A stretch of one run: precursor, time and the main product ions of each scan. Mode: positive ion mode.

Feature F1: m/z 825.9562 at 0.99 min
-----
> 333.9727|110
> 415.1197|75
> 456.1623|75
> 483.1217|75
> 524.1081|90
> 539.3856|75
> 569.4788|82
> 570.2999|75
> 657.4200|82
> 689.2008|102
> 693.9466|82
> 822.0056|75
> 823.0096|55
> 823.9111|82
> 825.9672|1000
-----

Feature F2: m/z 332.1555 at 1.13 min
-----
> 105.0334|161
> 106.0347|61
> 117.8886|46
> 149.0598|1000
> 150.0626|129
> 183.1302|49
> 217.1394|49
> 221.2283|56
> 252.1422|66
> 309.8915|51
> 325.0182|49
-----

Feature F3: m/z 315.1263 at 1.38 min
-----
> 105.0336|166
> 109.0992|55
> 123.0432|50
> 125.0985|61
> 130.0800|50
> 149.0593|1000
> 150.0642|166
> 163.0756|53
> 166.1651|61
> 186.1618|63
> 189.1280|63
> 203.1130|71
> 229.0719|53
> 252.1359|74
> 253.2549|71
> 263.0852|53
> 264.0762|50
> 273.8919|53
> 277.2223|66
> 282.2273|53
> 291.1082|50
> 295.1936|132
> 313.1995|34
-----

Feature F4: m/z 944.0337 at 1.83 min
-----
> 345.0519|815
> 366.1373|741
> 425.1869|815
> 546.0842|704
> 602.7201|815
> 609.5492|704
> 638.4757|1000
> 723.1591|704
> 756.8228|741
> 790.0278|815
> 791.9739|741
> 817.0369|704
> 828.9303|815
> 851.3613|778
> 908.9465|741
> 941.4784|741
> 942.4857|704
-----

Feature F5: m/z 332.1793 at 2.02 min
-----
> 105.0346|96
> 120.0782|151
> 137.0535|159
> 138.0614|100
> 149.0583|1000
> 150.0628|354
> 151.0638|100
> 153.0572|80
> 158.1154|72
> 159.0783|88
> 167.0634|88
> 172.1335|80
> 176.0531|92
> 181.0481|100
> 197.0129|80
> 198.0581|80
> 199.0303|80
> 199.1397|76
> 211.9842|80
> 219.9260|76
> 240.9963|88
> 258.0748|88
> 262.0316|100
> 267.1581|84
> 287.9954|104
> 290.8844|80
> 295.1868|76
> 297.1544|84
> 311.2029|80
> 315.1218|191
> 316.1248|131
> 317.1725|84
> 330.2169|52
> 332.1792|88
-----

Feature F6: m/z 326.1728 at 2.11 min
-----
> 93.0425|25
> 107.0572|21
> 109.0751|34
> 110.0725|33
> 112.0405|18
> 121.0748|20
> 135.0546|18
> 146.0544|19
> 153.1383|20
> 156.0752|27
> 170.1150|19
> 179.0683|22
> 183.9841|17
> 209.0816|17
> 217.0749|17
> 230.1083|19
> 243.0409|17
> 243.2332|17
> 253.1608|18
> 262.1377|18
> 265.1537|32
> 267.9744|18
> 271.2687|19
> 277.0765|19
> 279.1590|19
> 280.1650|231
> 281.1672|43
> 282.1831|25
> 283.2570|17
> 285.2762|44
> 293.0791|23
> 304.1254|17
> 308.1540|17
> 310.1505|22
> 324.1941|18
> 326.1700|1000
-----

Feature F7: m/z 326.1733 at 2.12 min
-----
> 95.0482|31
> 107.0487|27
> 109.0722|31
> 109.1013|28
> 110.0706|42
> 111.1168|28
> 117.0926|32
> 118.0506|30
> 120.0836|27
> 133.0655|34
> 145.1187|28
> 151.0076|30
> 152.0797|31
> 156.0756|45
> 160.0830|32
> 177.0465|30
> 177.1048|30
> 181.0909|28
> 191.0690|34
> 200.0865|28
> 208.0021|31
> 209.0932|28
> 220.7967|35
> 233.2074|30
> 236.0491|26
> 248.2548|27
> 261.2982|30
> 280.1654|393
> 283.1634|34
> 285.2755|89
> 287.7188|31
> 303.2776|31
> 304.1233|34
> 310.1996|30
> 324.3196|27
> 326.1705|1000
-----

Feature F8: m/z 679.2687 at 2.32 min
-----
> 183.0710|73
> 336.0327|80
> 337.1018|408
> 338.1060|198
> 339.1161|80
> 339.1749|57
> 353.1732|88
> 355.2089|80
> 365.1357|1000
> 366.1351|298
> 367.1483|153
> 368.2251|88
> 386.1345|130
> 389.1176|73
> 390.0360|80
> 407.0822|57
> 416.7012|73
> 425.1460|50
> 438.2459|76
> 453.2789|76
> 455.1860|76
> 491.1661|73
> 492.2816|107
> 499.1925|80
> 534.1661|80
> 542.5675|95
> 547.1299|115
> 558.7770|84
> 563.4448|73
> 626.1952|73
> 654.1661|84
> 676.7552|122
-----

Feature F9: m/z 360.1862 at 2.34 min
-----
> 94.0630|90
> 105.0335|238
> 109.0992|78
> 112.9922|98
> 132.1016|90
> 135.1124|86
> 138.0567|86
> 163.0749|1000
> 164.0784|203
> 166.0882|74
> 181.0843|86
> 223.0776|86
> 225.0002|78
> 229.1140|82
> 251.1013|94
> 263.0883|94
> 270.1336|82
> 275.1503|74
> 294.1490|94
> 294.1729|109
> 319.2155|90
> 325.1742|82
> 338.1501|78
> 342.2017|82
> 343.0891|82
> 343.1477|336
> 344.1568|74
> 345.1405|109
> 345.1774|109
> 357.6754|86
> 358.1908|82
-----

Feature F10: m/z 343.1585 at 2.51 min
-----
> 105.0324|326
> 106.0367|92
> 107.0507|78
> 108.0777|78
> 116.0821|78
> 123.1182|74
> 127.0432|89
> 134.9900|78
> 163.0742|1000
> 164.0798|195
> 169.1052|82
> 170.0451|71
> 181.0482|110
> 182.0637|82
> 187.1453|74
> 189.0569|71
> 207.0712|74
> 209.1508|89
> 211.1253|67
> 213.1671|82
> 215.1166|71
> 219.0188|82
> 229.1623|67
> 243.1527|67
> 254.8396|71
> 278.1574|60
> 279.2589|71
> 284.0375|82
> 309.2059|85
> 322.1854|67
> 325.1044|117
> 341.1569|96
-----

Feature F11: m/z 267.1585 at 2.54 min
-----
> 95.0840|548
> 105.0318|500
> 108.0633|548
> 125.0563|476
> 128.0605|548
> 135.0824|548
> 151.9779|524
> 155.0588|619
> 157.0808|476
> 160.1233|571
> 163.1163|571
> 172.9956|571
> 173.0871|452
> 177.1710|857
> 181.0856|595
> 187.0792|571
> 190.0672|524
> 191.1048|524
> 191.1769|524
> 192.1756|524
> 203.0705|452
> 204.1004|452
> 207.1026|476
> 208.1456|452
> 210.0519|452
> 211.0993|452
> 225.0242|476
> 229.2345|643
> 231.1390|476
> 233.0830|500
> 246.8939|452
> 247.2252|500
> 249.1129|1000
> 249.1456|381
> 265.1049|952
> 265.1370|500
-----

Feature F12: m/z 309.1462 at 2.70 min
-----
> 137.0562|62
> 138.0450|57
> 139.0476|76
> 147.0506|73
> 149.0955|54
> 156.0755|54
> 163.0764|51
> 167.0660|51
> 168.1162|68
> 180.1049|57
> 181.0478|57
> 182.9849|54
> 191.0690|60
> 205.1157|68
> 209.1220|51
> 209.1479|65
> 215.8784|54
> 221.0745|54
> 237.1012|60
> 243.0813|62
> 244.0340|54
> 246.2225|68
> 247.1063|51
> 249.1799|54
> 266.0120|51
> 271.2459|57
> 280.0635|76
> 282.9158|84
> 284.8187|73
> 286.1222|54
> 289.1360|60
> 290.2132|76
> 292.1355|54
> 306.7144|51
> 307.1510|108
> 309.1447|1000
-----

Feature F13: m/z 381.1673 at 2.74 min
-----
> 137.0865|91
> 139.0545|98
> 141.0988|87
> 153.0523|134
> 165.1235|87
> 185.0787|72
> 197.0575|80
> 197.1245|101
> 205.0730|76
> 207.0592|87
> 224.1302|72
> 230.1023|76
> 233.0647|83
> 248.1393|76
> 249.1673|83
> 253.0208|105
> 253.1030|80
> 258.0875|83
> 271.0822|76
> 273.1191|87
> 295.1389|87
> 295.1936|80
> 297.1681|91
> 303.1830|80
> 311.1669|76
> 323.1139|87
> 328.1588|76
> 331.2277|87
> 333.1231|76
> 338.1867|94
> 356.1241|76
> 363.1524|344
> 364.1496|83
> 378.1856|83
> 379.2317|83
> 381.1634|1000
-----

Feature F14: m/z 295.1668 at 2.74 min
-----
> 93.0429|155
> 95.0588|83
> 99.0449|79
> 105.0726|68
> 121.0362|158
> 129.0885|94
> 133.0631|68
> 139.0521|219
> 139.1077|68
> 151.0393|79
> 155.1058|76
> 162.9893|76
> 175.1257|72
> 189.1389|68
> 197.0547|90
> 201.1285|76
> 201.1792|68
> 219.0128|68
> 223.1281|86
> 235.1274|76
> 237.2210|79
> 238.1801|68
> 244.1769|94
> 248.1483|83
> 248.2141|86
> 252.2085|68
> 253.0872|72
> 261.0219|68
> 272.0456|68
> 279.1392|79
> 280.2332|68
> 291.0980|76
> 293.1303|68
> 293.2835|79
> 295.1649|1000
-----

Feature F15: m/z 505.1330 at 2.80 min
-----
> 95.0510|72
> 119.0464|63
> 120.0792|60
> 162.0285|60
> 189.0842|63
> 190.0451|60
> 191.1404|63
> 202.0940|60
> 205.0502|57
> 209.1162|72
> 212.1723|60
> 214.1639|60
> 214.1872|57
> 229.1501|66
> 237.0062|63
> 238.1432|69
> 238.9356|69
> 267.1537|114
> 273.1157|66
> 276.1076|72
> 295.1593|81
> 297.1132|69
> 331.1697|60
> 360.1277|72
> 371.1959|105
> 376.2661|66
> 413.1976|66
> 432.1028|66
> 435.1171|75
> 444.2899|60
> 447.1109|63
> 458.3009|63
> 470.2586|63
> 503.1359|63
> 503.1685|66
> 505.1311|1000
-----

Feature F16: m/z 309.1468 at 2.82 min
-----
> 98.9618|65
> 98.9974|65
> 105.0705|74
> 109.1034|71
> 119.0877|71
> 121.0368|62
> 122.0856|65
> 123.0829|65
> 126.0522|65
> 129.1066|80
> 133.0425|62
> 135.1309|74
> 139.0496|161
> 148.0557|68
> 151.0417|68
> 159.0958|77
> 160.0503|77
> 171.1012|77
> 179.0577|68
> 181.9911|65
> 182.1091|89
> 203.1413|74
> 227.0570|114
> 227.1079|68
> 233.0708|71
> 233.2104|80
> 237.0902|80
> 248.1044|68
> 257.0918|71
> 264.0406|77
> 273.1223|71
> 280.1067|68
> 281.0927|80
> 291.1342|188
> 307.1535|469
> 309.1447|1000
-----

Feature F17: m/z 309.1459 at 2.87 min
-----
> 99.0489|20
> 105.0706|17
> 107.0693|15
> 111.0444|18
> 119.0834|16
> 121.0407|40
> 121.1055|15
> 125.0897|16
> 139.0523|20
> 155.0736|17
> 163.0477|16
> 163.0680|18
> 165.0929|16
> 171.0006|19
> 171.1333|17
> 172.0684|17
> 179.0844|22
> 187.0528|16
> 191.0718|15
> 207.1340|16
> 209.1882|16
> 233.1862|18
> 241.0921|21
> 246.0542|23
> 247.2314|26
> 252.0792|16
> 255.3191|17
> 266.2132|18
> 270.7975|19
> 277.0502|22
> 291.1331|140
> 291.1721|18
> 293.1372|17
> 295.1219|18
> 307.1502|148
> 309.1440|1000
-----

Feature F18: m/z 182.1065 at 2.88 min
-----
> 97.0269|56
> 101.0975|58
> 107.0693|302
> 108.0199|47
> 115.0881|43
> 121.1033|52
> 123.0454|47
> 124.0090|45
> 125.0563|45
> 126.0433|50
> 129.9780|43
> 138.0287|50
> 141.9581|207
> 145.1355|71
> 147.0414|45
> 155.0612|47
> 159.9648|75
> 161.9426|45
> 163.1328|1000
> 164.1369|112
> 165.1389|52
> 165.1721|43
> 169.0509|43
> 178.9966|54
> 182.1051|91
-----

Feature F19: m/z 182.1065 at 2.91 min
-----
> 76.9272|13
> 97.9694|15
> 101.0988|29
> 107.0699|182
> 112.0684|15
> 113.9667|17
> 119.0552|17
> 136.0571|18
> 138.9718|13
> 139.1054|17
> 140.9548|22
> 141.0611|15
> 141.9587|46
> 142.0689|17
> 142.9567|15
> 145.1224|16
> 149.0470|17
> 154.0751|18
> 159.0708|13
> 159.9707|15
> 160.0719|17
> 162.8675|14
> 163.0268|31
> 163.1331|1000
> 164.1355|103
> 165.0934|17
> 165.1366|38
> 166.1396|22
> 166.9710|15
> 167.0429|15
> 175.0626|14
> 178.2100|13
> 179.8756|17
> 180.0697|27
> 180.1637|14
> 182.1048|194
-----

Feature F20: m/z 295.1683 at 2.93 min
-----
> 93.0475|27
> 97.0308|32
> 103.0563|29
> 107.9620|28
> 110.9743|27
> 121.0394|109
> 128.0762|26
> 131.0790|28
> 138.8943|27
> 139.0489|120
> 140.0426|27
> 142.9804|28
> 143.0470|24
> 157.0608|28
> 159.0507|47
> 173.1420|30
> 179.1082|30
> 182.1065|26
> 195.0474|33
> 209.1479|30
> 233.1527|28
> 237.2390|28
> 239.2523|26
> 245.0663|24
> 245.1784|24
> 248.0794|26
> 255.1316|29
> 259.1715|27
> 260.1520|26
> 274.0992|24
> 276.1639|32
> 277.1483|43
> 278.1832|27
> 293.1701|29
> 293.2111|27
> 295.1651|1000
-----

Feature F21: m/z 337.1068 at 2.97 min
-----
> 133.0311|52
> 139.1452|54
> 153.0572|49
> 159.9924|67
> 166.0912|98
> 168.9241|70
> 182.0608|52
> 210.1267|57
> 214.0941|54
> 216.9782|57
> 222.0816|44
> 243.0875|82
> 245.0539|64
> 247.0625|57
> 251.1045|54
> 264.0827|49
> 266.0055|49
> 281.1260|57
> 281.1693|49
> 297.0961|67
> 300.1404|62
> 333.1557|54
> 335.0966|52
> 335.1432|101
> 335.1949|62
> 337.1024|1000
-----

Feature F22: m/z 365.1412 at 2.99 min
-----
> 110.0692|438
> 119.0465|396
> 121.0661|417
> 133.0632|417
> 155.0315|458
> 156.0582|479
> 163.0731|500
> 163.1086|417
> 164.0852|438
> 171.0578|458
> 173.1263|417
> 174.1639|500
> 181.0495|396
> 189.0460|479
> 193.0833|312
> 193.1194|458
> 195.0890|625
> 195.1501|604
> 203.0733|438
> 209.1382|396
> 211.0588|521
> 215.1749|729
> 218.1250|417
> 221.8646|417
> 234.0919|396
> 236.1432|667
> 243.1081|1000
> 251.1360|583
> 265.1371|479
> 290.1557|458
> 305.1771|542
> 329.1760|396
> 345.0482|396
> 345.1738|417
> 345.2181|479
> 363.1814|854
-----

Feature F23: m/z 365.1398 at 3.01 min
-----
> 121.0990|42
> 135.0940|36
> 137.0562|40
> 139.0725|47
> 154.0921|36
> 156.0582|43
> 160.0780|43
> 163.1036|43
> 184.0787|47
> 186.0479|36
> 186.1293|42
> 190.1412|42
> 193.1249|45
> 197.1162|40
> 227.2159|38
> 229.0870|38
> 231.1956|45
> 235.1732|36
> 237.1471|47
> 253.1331|49
> 285.0739|38
> 291.1591|40
> 301.1473|43
> 304.0528|36
> 304.1811|36
> 309.1744|47
> 337.0761|36
> 341.2029|60
> 349.1876|34
> 363.1537|36
> 363.1815|42
> 365.1362|1000
-----

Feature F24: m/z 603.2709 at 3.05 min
-----
> 127.0924|52
> 137.0981|47
> 156.0880|47
> 165.0190|45
> 171.0348|43
> 177.0492|41
> 186.7863|41
> 189.0514|50
> 208.0996|43
> 209.0493|231
> 210.0507|78
> 227.0585|420
> 228.0623|151
> 229.0719|41
> 245.0676|228
> 246.0756|84
> 255.2015|52
> 263.0847|127
> 272.1079|52
> 280.1733|41
> 281.1460|43
> 289.1404|48
> 365.1326|54
> 373.1100|47
> 395.2923|43
> 397.1367|45
> 401.0614|45
> 415.1633|1000
> 416.1660|194
> 417.1750|48
> 419.1495|54
> 434.1814|43
> 502.0801|43
> 508.1578|45
> 558.7725|50
> 600.8859|45
-----

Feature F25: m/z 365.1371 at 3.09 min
-----
> 107.0466|56
> 123.0454|87
> 130.0868|56
> 164.0827|62
> 167.0685|53
> 181.0936|53
> 185.1025|67
> 188.0712|73
> 233.1467|56
> 243.0953|78
> 248.1357|59
> 249.0920|56
> 268.1047|62
> 271.0789|53
> 283.1099|62
> 287.1288|67
> 291.0675|76
> 291.1591|53
> 301.2507|53
> 303.1245|67
> 315.1890|62
> 321.1653|53
> 327.2158|64
> 332.1548|53
> 348.3285|53
> 363.1339|123
> 363.1739|101
> 365.1351|1000
-----

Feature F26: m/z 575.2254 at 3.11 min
-----
> 115.0539|55
> 135.0801|57
> 143.1184|65
> 155.1108|47
> 159.0909|52
> 160.9932|57
> 197.0157|50
> 197.0576|50
> 207.0283|57
> 211.0617|50
> 221.1101|47
> 226.0515|70
> 233.0783|162
> 237.0816|57
> 257.0059|52
> 266.0316|57
> 329.2044|57
> 340.2084|47
> 363.0279|65
> 363.1757|57
> 365.1354|1000
> 366.0347|57
> 366.0895|50
> 366.1374|317
> 367.1418|120
> 368.1397|52
> 368.1758|52
> 369.1455|55
> 381.0421|68
> 444.1980|55
> 448.1250|50
> 452.9703|62
> 482.1436|57
> 555.5624|62
> 567.8716|60
> 573.5101|70
-----

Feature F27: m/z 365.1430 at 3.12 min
-----
> 112.9732|613
> 115.0859|742
> 137.0539|645
> 139.0819|709
> 149.0567|774
> 150.1024|774
> 162.9944|613
> 165.0724|613
> 167.0712|613
> 173.0792|709
> 197.0101|967
> 216.1005|774
> 224.0945|677
> 232.1300|645
> 243.0938|709
> 245.1006|709
> 247.0939|677
> 251.1991|677
> 260.2002|742
> 277.1065|677
> 282.0834|677
> 285.0907|742
> 287.1491|645
> 290.8640|709
> 305.1737|645
> 307.1638|742
> 309.1989|709
> 313.1097|806
> 320.1933|903
> 328.2418|709
> 332.1005|742
> 347.1881|677
> 349.2035|1000
> 350.2126|709
> 363.1106|774
> 363.1973|742
-----

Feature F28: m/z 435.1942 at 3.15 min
-----
> 93.0445|115
> 95.0627|91
> 105.0318|99
> 107.0466|99
> 113.9815|75
> 119.0855|87
> 120.0792|75
> 121.0398|134
> 133.0426|91
> 134.0674|99
> 139.0469|119
> 139.0702|111
> 151.0711|99
> 155.0464|87
> 162.9969|79
> 181.0536|95
> 184.0705|79
> 185.0322|91
> 185.0836|107
> 193.0862|91
> 205.1271|75
> 259.0275|91
> 273.1717|103
> 275.0943|83
> 294.0980|119
> 315.0901|95
> 321.7357|95
> 345.1479|75
> 346.2422|91
> 385.1194|75
> 387.1277|95
> 420.4725|115
> 433.1534|83
> 433.2065|87
> 433.6874|91
> 435.1896|1000
-----

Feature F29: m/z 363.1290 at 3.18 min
-----
> 102.0476|300
> 106.0328|357
> 107.0528|300
> 139.1218|386
> 141.0871|286
> 147.0872|314
> 149.0561|329
> 155.1059|400
> 161.0658|329
> 163.0745|1000
> 164.0765|343
> 181.0493|300
> 182.0390|371
> 183.0873|343
> 184.0922|457
> 193.0891|386
> 197.1190|357
> 222.0781|314
> 236.1837|329
> 240.0374|329
> 267.0608|329
> 267.1648|343
> 290.1525|300
> 294.0913|329
> 309.2037|486
> 316.1642|343
> 321.1691|386
> 326.2323|500
> 327.2050|443
> 333.1306|314
> 342.1771|329
> 343.2351|314
> 344.1564|400
> 345.1297|343
> 355.7079|343
> 363.1255|543
-----

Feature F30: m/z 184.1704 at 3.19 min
-----
> 96.9369|72
> 97.9711|63
> 109.1014|78
> 113.0219|87
> 117.9324|54
> 123.0465|75
> 123.0808|90
> 127.1145|105
> 128.1100|57
> 137.0915|72
> 139.1125|66
> 141.9654|72
> 154.0552|84
> 156.1384|319
> 157.1417|202
> 158.1418|72
> 159.0659|60
> 160.0555|63
> 163.9453|75
> 167.1047|57
> 182.0529|111
> 182.0717|60
> 184.1694|1000
-----

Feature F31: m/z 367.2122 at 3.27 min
-----
> 123.0410|31
> 127.0790|32
> 133.0976|34
> 163.0705|40
> 167.0300|43
> 186.0479|41
> 191.0773|29
> 206.1194|32
> 207.0969|40
> 215.0349|31
> 237.1487|29
> 238.0881|32
> 243.0974|54
> 245.1162|31
> 251.1223|47
> 252.7678|32
> 256.0885|35
> 260.0879|38
> 267.1484|32
> 275.0778|41
> 288.1405|31
> 291.1564|31
> 292.2051|29
> 301.1541|37
> 311.0618|31
> 317.1159|35
> 319.1942|31
> 331.1590|32
> 349.1900|32
> 350.2907|35
> 361.2305|31
> 365.1341|1000
> 365.1965|72
> 365.2498|40
> 365.3273|35
> 367.2099|205
-----

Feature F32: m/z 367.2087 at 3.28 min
-----
> 95.0200|51
> 107.0815|49
> 139.0420|47
> 147.1184|60
> 150.0146|49
> 161.0580|51
> 166.9965|56
> 179.0683|45
> 191.1055|60
> 193.1303|45
> 195.0778|71
> 195.1045|51
> 205.1242|45
> 218.0427|47
> 223.0865|51
> 233.1071|49
> 244.1022|45
> 245.1067|45
> 251.1303|102
> 252.1232|45
> 265.1435|60
> 267.1645|56
> 293.1234|49
> 309.1623|67
> 341.1880|51
> 347.1010|58
> 347.1492|49
> 347.1825|58
> 348.1799|51
> 349.2036|76
> 352.2097|47
> 365.0592|49
> 365.1351|1000
> 365.1907|147
> 365.2350|105
> 367.2063|270
-----

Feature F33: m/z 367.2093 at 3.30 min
-----
> 122.9990|42
> 131.9850|58
> 132.0970|44
> 135.0985|46
> 143.8901|46
> 147.0461|49
> 182.0849|53
> 183.1006|49
> 190.9727|53
> 195.1029|126
> 206.1050|60
> 223.0657|58
> 223.1221|53
> 223.1429|42
> 243.0981|51
> 247.0813|49
> 249.1076|49
> 251.1244|119
> 251.2242|42
> 259.1331|51
> 262.0476|51
> 265.1565|58
> 267.1573|55
> 275.1734|42
> 278.1599|44
> 297.1714|49
> 309.1677|93
> 317.6932|73
> 325.1149|46
> 329.0491|51
> 333.2029|46
> 342.1658|44
> 350.9906|62
> 365.1351|1000
> 365.1992|69
> 367.2079|283
-----

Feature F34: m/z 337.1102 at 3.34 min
-----
> 103.0543|247
> 107.0487|312
> 120.0880|312
> 130.0644|234
> 131.0638|299
> 146.0713|247
> 151.0980|247
> 158.0742|312
> 171.0552|338
> 173.1002|286
> 176.0688|221
> 199.0836|247
> 211.0559|286
> 222.0750|611
> 224.1332|260
> 246.1165|286
> 257.1238|299
> 262.1475|273
> 274.1816|286
> 275.0581|338
> 285.2955|273
> 290.1659|351
> 291.0370|312
> 294.2276|338
> 306.2028|286
> 311.1916|273
> 317.0961|312
> 330.1575|286
> 335.1113|260
> 335.1875|1000
-----

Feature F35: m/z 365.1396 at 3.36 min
-----
> 95.0491|30
> 105.0339|35
> 108.0550|26
> 111.0812|26
> 120.0771|26
> 150.0707|27
> 167.0722|35
> 183.0953|28
> 189.0897|31
> 189.1171|26
> 195.0752|30
> 199.1397|28
> 202.0545|26
> 203.1300|31
> 207.0954|27
> 210.1613|33
> 213.1380|28
> 227.1290|26
> 231.0958|31
> 232.0762|31
> 251.1220|23
> 252.1359|28
> 253.1853|28
> 257.1333|27
> 263.1336|26
> 267.1602|30
> 275.1933|27
> 279.1758|26
> 323.2141|30
> 329.2188|27
> 335.1440|33
> 335.1804|33
> 339.1016|28
> 341.1846|39
> 363.1820|61
> 365.1356|1000
-----

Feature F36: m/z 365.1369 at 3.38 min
-----
> 135.0454|36
> 151.0735|31
> 153.0055|24
> 153.1236|26
> 165.0469|30
> 166.0523|28
> 175.0599|32
> 190.0808|33
> 195.1001|28
> 202.1167|28
> 205.0986|27
> 207.0997|31
> 209.0674|24
> 221.1366|24
> 222.1016|32
> 231.1350|30
> 233.1571|32
> 237.1502|30
> 240.0034|24
> 243.0968|27
> 244.1010|28
> 251.1219|63
> 251.9907|30
> 265.1404|31
> 277.1528|30
> 282.8757|30
> 283.1333|24
> 285.1880|28
> 286.0786|28
> 288.9545|30
> 309.1749|26
> 344.1180|36
> 363.1768|23
> 363.2173|30
> 365.1358|1000
-----

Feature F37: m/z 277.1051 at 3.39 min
-----
> 101.0596|75
> 107.0836|69
> 109.0639|63
> 116.0649|69
> 119.0530|75
> 127.0745|72
> 135.1147|60
> 140.0379|66
> 141.9622|66
> 149.0227|57
> 155.0711|66
> 165.0877|75
> 171.0812|60
> 174.9678|66
> 175.1019|78
> 178.0613|60
> 191.9991|57
> 192.0928|66
> 197.0938|63
> 211.1078|60
> 217.0878|72
> 219.1040|60
> 229.0659|81
> 230.1385|63
> 235.0926|69
> 243.0906|63
> 245.0694|78
> 250.0595|75
> 257.1428|60
> 258.2440|66
> 261.1279|63
> 262.1378|84
> 273.1289|120
> 275.1190|108
> 275.1965|66
> 277.1027|1000
-----

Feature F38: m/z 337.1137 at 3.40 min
-----
> 95.0607|220
> 107.0486|203
> 109.0639|178
> 129.0388|195
> 130.0646|364
> 147.0606|161
> 167.0814|212
> 171.0968|169
> 176.0701|610
> 183.8467|195
> 185.1133|195
> 207.0940|178
> 212.7897|161
> 222.0735|237
> 231.0202|161
> 239.0555|186
> 239.1293|169
> 243.1772|161
> 247.1125|229
> 248.0950|237
> 257.1013|178
> 268.1926|169
> 275.0580|169
> 279.0993|161
> 283.1700|169
> 284.0843|203
> 290.1810|195
> 291.1678|178
> 294.0672|203
> 295.6789|169
> 299.7134|169
> 311.1880|169
> 320.1748|203
> 329.1754|169
> 332.1403|186
> 335.1795|1000
-----

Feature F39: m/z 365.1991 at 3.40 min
-----
> 91.0539|533
> 110.0617|511
> 123.0807|489
> 125.0919|422
> 159.0908|489
> 167.0582|533
> 169.1206|511
> 189.0951|511
> 195.1029|444
> 206.0914|400
> 219.0628|422
> 235.2707|600
> 243.1061|444
> 249.1830|689
> 274.1815|533
> 277.0865|422
> 282.1237|622
> 291.1911|711
> 292.2050|489
> 293.0452|422
> 293.2086|867
> 301.1334|444
> 305.1423|467
> 305.1667|444
> 319.1658|511
> 320.1897|533
> 322.1567|533
> 324.0940|422
> 332.1584|556
> 333.2574|467
> 347.2382|444
> 349.2382|645
> 358.2397|467
> 363.1799|1000
> 363.2398|289
-----

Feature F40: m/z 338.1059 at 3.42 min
-----
> 103.0442|90
> 107.0116|109
> 120.9742|104
> 127.0027|104
> 130.0650|317
> 139.0373|109
> 143.0969|90
> 147.1184|104
> 155.0191|100
> 159.0381|95
> 159.0757|149
> 171.0759|90
> 175.0782|95
> 176.0700|312
> 178.0639|100
> 187.0826|90
> 193.1221|95
> 199.0975|122
> 202.1025|195
> 207.1340|90
> 215.0523|113
> 217.1334|113
> 221.1188|95
> 222.0713|185
> 223.0805|122
> 223.1012|90
> 231.1410|104
> 257.0343|100
> 260.0910|118
> 261.1824|95
> 275.1649|158
> 290.1725|90
> 320.1504|100
> 327.1617|104
> 336.1717|95
> 338.1049|1000
-----

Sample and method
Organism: Homo sapiens
MS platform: maXis
Preparation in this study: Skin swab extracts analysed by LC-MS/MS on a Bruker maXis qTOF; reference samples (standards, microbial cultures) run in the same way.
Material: skin swab
Study: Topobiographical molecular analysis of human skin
